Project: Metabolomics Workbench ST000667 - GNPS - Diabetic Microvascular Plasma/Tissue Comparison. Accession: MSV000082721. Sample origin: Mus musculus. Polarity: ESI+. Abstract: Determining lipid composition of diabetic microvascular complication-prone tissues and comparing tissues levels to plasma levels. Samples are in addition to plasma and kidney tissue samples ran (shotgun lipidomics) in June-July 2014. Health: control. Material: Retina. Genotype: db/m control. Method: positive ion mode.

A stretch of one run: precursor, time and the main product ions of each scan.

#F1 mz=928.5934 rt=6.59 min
strong (>30%): 734.564
medium (5-30%): 184.073 928.592

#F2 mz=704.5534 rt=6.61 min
strong (>30%): 704.553
medium (5-30%): 184.073 563.500
weak (<5%): 86.099 185.078

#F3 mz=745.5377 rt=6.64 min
strong (>30%): 184.073 547.544 565.564 604.523 727.585
medium (5-30%): 185.073 264.262 265.271 500.420 547.525 602.516 603.516 726.591 727.617 734.546

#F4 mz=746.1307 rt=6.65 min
strong (>30%): 184.072 727.594 734.551
medium (5-30%): 185.083 264.263 547.522 604.518 703.471
weak (<5%): 86.096

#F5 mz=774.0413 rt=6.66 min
strong (>30%): 385.275 390.277 633.520
medium (5-30%): 184.072 760.580 761.590 762.585 763.590 774.043
weak (<5%): 292.304 464.314 508.272 508.297 601.506 756.505 756.529 761.546

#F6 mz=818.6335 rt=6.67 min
strong (>30%): 760.580
medium (5-30%): 184.073 818.632

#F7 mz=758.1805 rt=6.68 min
strong (>30%): 184.073
weak (<5%): 125.000 609.529 739.607

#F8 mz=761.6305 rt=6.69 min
strong (>30%): 184.073 185.076
medium (5-30%): 125.000 184.962 759.144
weak (<5%): 86.098 184.850 496.338 497.340 578.521

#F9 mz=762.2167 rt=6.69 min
strong (>30%): 184.073
medium (5-30%): 125.000 185.076
weak (<5%): 86.098 759.137

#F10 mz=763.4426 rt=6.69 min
strong (>30%): 184.073 185.076
medium (5-30%): 186.077
weak (<5%): 124.999 187.081

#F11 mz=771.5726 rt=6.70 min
strong (>30%): 760.580
medium (5-30%): 184.072 577.517 599.489 628.544 723.487 761.580 762.597 763.585 771.571
weak (<5%): 478.336 504.360 599.508 629.541 630.530 762.627 764.593

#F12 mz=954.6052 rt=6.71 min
strong (>30%): 760.581
medium (5-30%): 184.073 834.595 954.608
